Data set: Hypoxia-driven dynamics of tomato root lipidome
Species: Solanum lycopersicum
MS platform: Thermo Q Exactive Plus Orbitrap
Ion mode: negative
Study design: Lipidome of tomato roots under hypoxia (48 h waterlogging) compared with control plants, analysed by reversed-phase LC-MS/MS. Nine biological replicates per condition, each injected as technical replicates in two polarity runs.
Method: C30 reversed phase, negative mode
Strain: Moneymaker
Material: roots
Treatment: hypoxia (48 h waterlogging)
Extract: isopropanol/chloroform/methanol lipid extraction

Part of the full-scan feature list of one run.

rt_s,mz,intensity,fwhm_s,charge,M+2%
1126,784.586,2.5e5,9,1,-
1126,998.722,7.5e4,11,1,-
1126,158.968,7.3e4,23,-,-
1128,134.893,4.1e5,4,-,-
1129,117.918,2.4e5,7,-,-
1129,112.945,1.8e5,20,-,-
1130,158.990,9.7e4,5,-,-
1131,113.022,1.8e5,5,-,-
1131,543.478,6.5e4,12,-,-
1132,112.980,1.9e5,14,-,-
1135,114.933,2.4e5,20,-,-
1137,210.916,1.2e5,130,-,-
1137,294.950,8.7e4,33,-,-
1138,113.023,1.9e5,3,-,-
1138,149.936,3.3e5,12,-,-
1138,158.990,1.0e5,16,-,-
1139,330.857,9.4e4,46,-,-
1140,336.855,1.5e5,46,-,-
1140,218.877,1.4e5,172,-,-
1140,201.858,8.1e4,16,-,-
1140,158.981,6.6e4,12,-,-
1141,114.933,2.3e5,7,-,-
1141,259.901,2.0e5,13,1,-
1141,228.905,1.2e5,42,-,-
1141,338.858,6.3e4,15,-,-
1141,127.039,6.3e4,6,-,-
1142,200.858,3.1e5,34,-,-
1142,256.906,9.4e4,14,-,-
1142,280.898,8.6e4,12,-,-
1142,260.899,6.2e4,10,-,-
1143,184.889,6.4e4,99,-,-
1144,224.880,1.4e5,171,-,-
1144,333.856,1.0e5,31,-,-
1144,335.856,8.3e4,18,-,-
1144,133.922,3.2e5,11,-,-
1144,219.878,2.5e5,169,-,-
1144,220.877,2.3e5,173,-,-
1144,248.960,2.3e5,34,1,-
1144,334.855,1.1e5,39,-,-
1144,197.962,9.5e4,37,-,-
1144,274.896,7.7e4,11,-,-
1144,212.849,6.0e4,43,-,-
1146,860.638,1.5e5,11,1,22
1146,271.016,1.4e5,41,-,-
1147,138.018,1.4e5,187,-,-
1147,826.587,1.1e5,9,1,22
1147,712.610,9.4e4,12,1,13
1147,214.909,6.9e4,71,-,-
1147,158.968,6.6e4,22,-,-
1147,158.969,6.5e4,14,-,-
1148,113.024,1.6e5,3,-,-
1148,780.597,1.6e5,8,1,15
1149,113.023,1.9e5,3,-,-
1149,112.980,1.6e5,13,-,-
1151,112.946,1.5e5,3,-,-
1151,113.024,1.2e5,2,-,-
1152,156.980,5.1e5,46,-,-
1153,127.039,6.5e4,12,-,-
1155,543.478,1.9e5,10,-,-
1155,752.593,1.5e5,9,-,-
1156,782.525,8.1e4,9,1,22
1156,127.039,6.7e4,2,-,-
1156,113.023,2.0e5,7,-,-
1156,544.482,8.0e4,10,1,-
1156,159.040,6.8e4,7,-,-
1157,113.987,5.3e5,7,-,-
1157,133.922,3.7e5,13,-,-
1157,115.924,6.5e4,40,-,-
1158,114.933,2.6e5,35,-,-
1158,101.923,6.5e4,31,-,-
1159,159.978,3.8e5,133,-,-
1159,117.918,2.4e5,30,-,-
1159,158.981,8.1e4,19,-,-
1159,135.894,6.6e4,12,-,-
1159,115.960,5.9e4,9,-,-
1161,158.910,6.3e4,10,-,-
1161,115.879,5.9e4,10,-,-
1161,112.946,1.5e5,8,-,-
1161,160.978,1.3e5,132,-,-
1162,160.973,3.2e5,28,-,-
1162,160.917,2.7e5,95,-,-
1162,113.023,1.9e5,6,-,-
1162,868.607,1.8e5,16,1,-
1163,118.925,1.7e5,93,-,-
1163,112.980,1.6e5,15,-,-
1163,131.914,1.6e5,25,-,-
1163,130.928,1.6e5,42,-,-
1163,768.597,8.4e4,7,1,-
1164,113.925,4.3e5,36,-,-
1164,133.922,3.6e5,7,-,-
1164,956.665,1.1e5,16,1,23
1164,814.587,9.6e4,6,1,-
1164,112.989,8.2e4,57,-,-
1166,158.990,9.9e4,19,-,-
1166,158.968,7.4e4,19,-,-
1167,117.918,2.4e5,7,-,-
1167,158.981,7.1e4,14,-,-
1167,127.039,6.0e4,4,-,-
1168,879.635,1.2e5,10,1,18
1168,113.987,5.1e5,6,-,-
1168,134.921,1.0e5,65,-,-
1169,112.946,1.6e5,9,-,-
1169,898.654,1.0e5,11,1,-
1170,113.024,1.4e5,4,-,-
1171,555.478,1.0e5,11,1,-
1171,294.950,6.5e4,12,-,-
1171,113.023,2.0e5,9,-,-
1172,113.987,5.5e5,4,-,-
1172,853.619,6.8e4,9,1,29
1173,100.924,1.9e5,15,-,-
1173,712.610,1.4e5,11,1,11
1173,826.587,1.3e5,11,1,-
1173,467.447,6.7e4,10,-,-
1173,160.892,6.4e4,28,-,-
1174,780.597,1.7e5,16,1,12
1174,870.622,1.3e5,10,1,15
1175,112.945,1.8e5,11,-,-
1177,112.980,1.7e5,10,-,-
1177,856.607,3.5e5,15,1,16
1178,114.988,1.3e5,273,-,-
1178,772.586,2.1e5,10,1,-
1179,810.601,6.9e4,10,-,-
1180,158.990,1.1e5,47,-,-
1180,113.023,1.9e5,5,-,-
1182,248.960,3.9e5,11,-,-
1182,113.925,1.6e5,5,-,-
1182,113.024,1.6e5,2,-,-
1184,888.661,2.1e5,10,-,-
1185,112.980,1.8e5,10,-,-
1185,113.023,2.1e5,5,-,-
1188,527.447,1.6e5,9,1,7
1189,112.945,1.9e5,8,-,-
1189,148.918,7.7e4,393,-,-
1190,666.604,6.5e4,8,-,-
1191,872.683,2.4e5,11,1,16
1191,112.980,1.7e5,17,-,-
1191,867.636,9.8e4,11,1,-
1193,213.910,2.0e5,27,-,-
1194,158.981,6.8e4,14,-,-
1196,146.921,1.6e5,23,-,-
1197,113.023,2.2e5,9,-,-
1198,113.987,5.6e5,7,-,-
1198,146.926,9.1e4,26,-,-
1198,333.856,7.2e4,20,-,-
1198,159.040,6.0e4,10,-,-
1199,156.980,5.3e5,30,-,-
1199,902.694,3.1e5,11,1,20
1199,102.930,6.0e4,27,-,-
1200,117.918,2.4e5,13,-,-
1200,764.602,2.3e5,9,1,16
1200,221.878,1.4e5,34,-,-
1200,117.924,7.6e4,27,-,-
1200,101.923,6.2e4,27,-,-
1200,160.934,6.1e4,23,-,-
1200,679.567,9.0e4,8,1,-
1201,113.023,1.2e5,6,-,-
1201,210.916,1.1e5,26,-,-
1202,696.615,2.5e5,9,1,13
1202,112.987,1.9e5,61,-,-
1202,158.981,8.0e4,10,-,-
1202,197.962,7.9e4,45,-,-
1202,156.894,7.0e4,29,-,-
1202,330.857,6.2e4,21,-,-
1202,824.618,6.1e4,6,1,-
1204,112.980,1.8e5,19,-,-
1204,112.945,1.8e5,13,-,-
1204,188.887,6.9e4,28,-,-
1204,200.858,1.6e5,23,-,-
1204,158.967,7.3e4,21,-,-
1205,136.890,1.4e5,22,-,-
1205,336.855,1.0e5,23,-,-
1206,101.932,2.7e5,26,-,-
1206,114.933,2.6e5,12,-,-
1206,130.928,1.5e5,27,-,-
1206,145.925,9.0e4,26,-,-
1206,334.855,7.6e4,22,-,-
1206,158.981,6.6e4,9,-,-
1207,258.901,4.5e5,23,-,-
1207,113.925,4.2e5,28,-,-
1207,134.893,4.0e5,19,-,-
1207,149.936,3.8e5,193,1,-
1207,133.922,3.5e5,28,-,-
1207,118.923,3.4e5,26,-,-
1207,160.917,2.5e5,25,-,-
1207,259.901,1.0e5,23,-,-
1207,158.968,7.0e4,11,-,-
1207,160.892,6.8e4,21,-,-
1207,115.924,6.4e4,8,-,-
1207,117.918,2.6e5,8,-,-
1207,118.935,9.4e4,26,-,-
1209,158.910,5.9e4,7,-,-
1210,112.980,1.8e5,6,-,-
1210,671.488,6.1e4,6,1,-
1210,821.630,6.1e4,8,1,30
1210,616.531,6.5e4,8,1,-
1211,112.946,1.7e5,9,-,-
1211,938.655,1.2e5,7,1,-
1211,984.645,8.9e4,8,1,-
1211,158.982,6.4e4,3,-,-
1212,870.668,5.5e5,9,1,19
